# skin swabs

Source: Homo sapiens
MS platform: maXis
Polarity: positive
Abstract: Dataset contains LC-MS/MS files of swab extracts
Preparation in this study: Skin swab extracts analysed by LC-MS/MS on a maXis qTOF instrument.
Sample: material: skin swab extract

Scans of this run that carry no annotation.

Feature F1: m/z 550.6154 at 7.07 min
strong (>30%): 298.3447 299.3494 547.3641 547.8671 548.3563
medium (5-30%): 80.0535 89.0588 101.0775 115.9612 287.2605 289.1931 300.3585 374.2502 470.9972 517.9875 526.9979 548.6102 548.8605

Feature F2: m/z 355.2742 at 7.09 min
strong (>30%): 99.0612 313.2893 331.3027 332.3008
medium (5-30%): 87.0498 101.0407 111.0623 129.0710 158.9887 161.0936 205.1616 212.1216 228.1249 239.1826 303.1993 313.1186 313.2316 315.9965

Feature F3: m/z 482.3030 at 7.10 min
strong (>30%): 89.0596 131.0695 133.0876 147.1012 177.1127 207.0300 223.0637 265.0193 281.0508 294.2049 300.0633 371.0975 401.2398
medium (5-30%): 183.1183 225.0355 355.0782 398.1770 401.8377

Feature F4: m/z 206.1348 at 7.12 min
strong (>30%): 206.1385
medium (5-30%): 164.0783 178.9950

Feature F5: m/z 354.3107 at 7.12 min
strong (>30%): 331.3020
medium (5-30%): 113.0792 118.0536 118.9648 124.1208 127.1494 131.0923 201.1264 225.2366 228.1210 233.0624 300.2021 313.2870 314.2955 331.3703 332.3073 337.2689 338.3878

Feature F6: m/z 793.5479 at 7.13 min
strong (>30%): 175.0952 175.1303 317.2797 415.1415 447.2577 643.3977 789.6122 790.5266 790.6162 791.5332

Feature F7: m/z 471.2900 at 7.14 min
strong (>30%): 391.3391 392.3457
medium (5-30%): 87.0799 89.0574 133.0847 133.1200 133.9291 151.0926 173.9566 177.1666 195.1217 222.1810 259.2318 275.1093 303.2288 375.7953 393.3442 439.3622

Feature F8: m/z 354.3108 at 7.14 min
strong (>30%): 313.2953 331.3013
medium (5-30%): 99.0619 100.0785 114.9701 129.0731 143.9607 149.0996 174.0071 174.9917 182.0873 203.1108 209.2265 228.1419 296.0348 312.9307 332.3041 338.3292

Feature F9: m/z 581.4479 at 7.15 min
strong (>30%): 145.1206 165.1036 185.1870 243.2362 287.2563 304.1040 337.0934 345.2183 445.2582 446.2560 447.2621 457.3391 476.9777 496.3452 501.3759 503.2180 525.8829 579.3486

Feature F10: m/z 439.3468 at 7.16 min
strong (>30%): 95.0858 103.0400 127.0486 147.1187 191.1805 201.1621 203.1767 247.1704 249.1848 377.2883 393.3580 418.2017
medium (5-30%): 163.1456 177.1133 206.2028 308.1458 394.3505 417.7508

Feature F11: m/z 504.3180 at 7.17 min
strong (>30%): 87.0939 89.0569 101.0561 125.1338 131.0719 131.1069 133.0867 152.0432 171.1798 227.1516 273.2429 351.2393 395.2604 465.3438 473.2910 482.2659 488.3475 501.3691

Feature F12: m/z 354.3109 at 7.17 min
strong (>30%): 313.2933 331.3006 332.2990
medium (5-30%): 99.0603 103.0539 109.0442 170.9889 212.0332 295.2860 296.0347 303.2773 319.2968 327.1617 328.1541 332.1623 336.0568 338.2213 352.3234
